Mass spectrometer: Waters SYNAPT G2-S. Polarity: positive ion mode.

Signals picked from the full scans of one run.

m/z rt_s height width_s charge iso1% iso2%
301.670 910 4.3e2 3 - - -
491.263 910 3.7e2 2 - - -
279.166 910 2.9e2 2 - - -
513.307 910 2.2e2 2 - - -
512.268 910 3.6e2 2 - - -
679.313 910 2.6e2 1 - - -
589.256 910 2.4e2 2 - - -
330.713 910 2.2e2 2 - - -
59.061 910 2.1e2 1 - - -
359.719 910 2.3e2 1 - - -
332.208 910 2.1e2 2 - - -
486.288 911 2.2e2 2 - - -
303.062 911 3.0e2 4 - - -
635.306 911 2.4e2 3 - - -
176.124 912 3.2e2 1 - - -
599.334 912 2.1e2 3 - - -
111.090 912 3.7e2 3 - - -
171.110 912 2.1e2 3 - - -
330.199 914 3.5e2 3 - - -
324.701 914 2.3e2 1 - - -
171.146 914 2.1e2 6 - - -
221.025 915 4.2e2 4 - - -
274.172 915 2.6e2 2 2 39 -
310.203 915 2.8e2 1 - - -
701.347 915 2.4e2 1 1 49 -
263.071 915 2.2e2 3 - - -
559.295 915 3.0e2 2 - - -
558.305 915 2.8e2 1 - - -
309.205 916 3.7e2 1 - - -
170.125 916 3.8e2 3 - - -
331.704 916 4.0e2 1 - - -
447.262 916 2.8e2 2 - - -
446.159 917 2.0e2 2 - - -
371.222 917 2.5e2 1 - - -
343.218 917 3.7e2 1 - - -
513.296 917 3.3e2 2 - - -
512.269 917 2.8e2 3 - - -
492.270 917 2.8e2 1 - - -
634.307 917 3.8e2 1 - - -
129.100 917 3.2e2 2 - - -
679.314 918 3.0e2 6 - - -
158.994 918 2.7e2 3 - - -
309.702 918 2.2e2 2 - - -
599.332 918 2.0e2 2 - - -
332.208 919 3.3e2 1 - - -
205.661 919 2.8e2 1 - - -
403.224 919 2.6e2 1 - - -
558.311 919 2.1e2 1 - - -
514.291 919 3.4e2 2 - - -
559.296 919 2.6e2 1 - - -
589.254 919 2.4e2 1 - - -
548.230 919 2.4e2 1 - - -
581.328 919 3.0e2 1 - - -
515.289 919 2.7e2 3 - - -
279.168 920 2.5e2 1 - - -
274.676 920 2.3e2 1 - - -
309.203 920 2.8e2 1 - - -
139.999 920 2.3e2 1 - - -
514.302 920 2.1e2 5 - - -
402.721 920 3.2e2 1 - - -
244.637 920 2.6e2 2 - - -
515.283 920 3.0e2 2 - - -
589.260 921 2.0e2 1 - - -
486.289 921 2.4e2 3 - - -
310.202 921 2.3e2 3 - - -
402.726 921 3.1e2 2 - - -
343.221 921 2.9e2 1 - - -
444.141 921 2.3e2 2 - - -
513.266 921 2.8e2 2 - - -
365.218 922 3.1e2 1 2 53 -
274.174 922 2.4e2 2 - - -
291.132 922 3.6e2 4 - - -
580.341 922 2.7e2 1 - - -
548.224 922 2.1e2 1 - - -
125.105 922 2.0e2 3 - - -
309.203 923 3.1e2 3 - - -
373.731 923 2.5e2 2 - - -
332.210 923 2.7e2 1 - - -
581.335 923 2.7e2 1 - - -
701.347 923 2.1e2 6 - - -
581.323 923 3.8e2 4 - - -
446.152 923 2.1e2 1 - - -
365.222 923 2.6e2 3 - - -
273.055 923 2.4e2 1 - - -
402.725 923 3.8e2 1 - - -
548.232 924 3.8e2 5 - - -
291.130 924 3.3e2 5 - - -
599.335 924 3.0e2 5 - - -
427.218 924 2.2e2 2 - - -
205.660 925 2.3e2 1 - - -
330.699 925 2.8e2 1 - - -
171.111 925 2.2e2 3 - - -
403.227 925 2.8e2 3 - - -
284.326 925 2.4e2 3 - - -
559.291 925 2.2e2 6 1 36 -
332.209 927 3.2e2 3 - - -
679.313 927 2.1e2 3 - - -
324.197 927 4.2e2 3 - - -
625.352 927 2.2e2 3 1 46 -
288.211 928 3.3e2 2 - - -
386.739 928 3.0e2 1 - - -
324.202 928 2.7e2 2 - - -
343.216 928 2.5e2 3 2 61 -
279.166 928 2.1e2 3 - - -
512.269 928 2.8e2 2 - - -
353.239 928 2.8e2 1 - - -
310.203 928 3.1e2 6 - - -
330.200 929 2.8e2 2 - - -
351.220 929 2.2e2 1 - - -
589.263 929 2.0e2 3 - - -
343.214 930 2.6e2 2 - - -
427.222 930 2.1e2 3 - - -
447.247 930 3.0e2 1 - - -
425.230 930 3.1e2 1 - - -
274.174 930 2.3e2 5 - - -
308.227 930 2.4e2 2 - - -
559.295 931 2.6e2 2 - - -
364.727 931 2.4e2 3 - - -
332.209 931 4.3e2 3 - - -
515.291 931 3.7e2 1 1 23 -
266.169 931 2.3e2 1 - - -
279.167 931 2.2e2 1 - - -
514.296 931 2.8e2 2 1 26 31
411.732 931 2.7e2 1 - - -
342.709 931 2.1e2 1 - - -
581.324 931 3.6e2 2 - - -
337.211 931 2.1e2 2 - - -
332.205 932 3.0e2 3 - - -
393.728 932 2.2e2 2 - - -
545.316 932 2.1e2 2 - - -
310.202 932 2.1e2 1 - - -
481.189 932 2.0e2 1 - - -
324.200 933 2.7e2 4 - - -
226.176 933 2.5e2 4 - - -
402.725 933 4.3e2 2 - - -
744.171 933 3.1e2 1 - - -
365.223 933 3.1e2 2 - - -
139.120 933 2.9e2 2 - - -
59.060 933 2.5e2 1 - - -
351.221 933 2.2e2 1 - - -
548.235 933 3.9e2 7 - - -
205.661 933 2.4e2 5 - - -
447.266 933 2.2e2 2 - - -
291.134 934 2.9e2 3 - - -
521.254 934 2.1e2 1 - - -
559.288 934 2.9e2 1 - - -
279.167 934 2.1e2 1 - - -
324.700 934 2.9e2 1 - - -
589.262 934 2.6e2 1 - - -
158.994 934 3.1e2 1 - - -
139.120 935 3.2e2 2 - - -
548.229 935 2.4e2 2 - - -
515.286 935 3.1e2 3 - - -
512.264 936 2.9e2 2 - - -
291.131 936 4.0e2 4 - - -
447.262 936 3.1e2 2 1 24 -
171.110 936 2.3e2 2 - - -
324.196 936 3.2e2 2 - - -
325.206 936 2.7e2 1 - - -
309.201 937 4.2e2 2 - - -
364.727 937 3.8e2 1 - - -
332.211 937 2.5e2 1 - - -
468.252 937 2.8e2 1 - - -
365.228 937 2.5e2 2 - - -
170.126 938 4.1e2 1 - - -
301.671 938 2.6e2 4 - - -
313.181 938 2.2e2 1 - - -
403.226 940 2.9e2 3 - - -
279.164 941 2.2e2 5 - - -
309.203 941 3.6e2 6 - - -
330.198 941 2.2e2 1 - - -
514.302 941 2.1e2 2 - - -
425.229 941 2.4e2 4 - - -
205.103 942 4.3e2 3 - - -
625.347 942 2.7e2 1 1 47 -
343.712 942 2.7e2 1 - - -
324.200 942 2.0e2 1 - - -
599.336 942 3.5e2 1 - - -
173.078 942 2.7e2 2 - - -
427.222 942 2.8e2 1 - - -
398.247 943 2.4e2 2 - - -
364.730 943 2.9e2 2 - - -
59.060 943 2.6e2 1 - - -
284.325 943 2.3e2 3 - - -
129.100 943 2.6e2 1 - - -
491.263 944 2.3e2 2 - - -
448.251 944 2.1e2 3 - - -
291.140 944 2.1e2 2 - - -
308.227 944 2.6e2 1 - - -
447.258 944 2.8e2 2 - - -
403.221 944 2.5e2 2 - - -
387.186 944 2.3e2 1 - - -
325.206 945 2.5e2 4 - - -
515.288 945 2.3e2 3 - - -
324.198 946 2.3e2 2 - - -
158.993 946 2.2e2 1 - - -
139.121 947 2.8e2 6 - - -
343.218 947 3.2e2 2 - - -
332.206 947 2.6e2 2 - - -
512.270 948 3.1e2 1 - - -
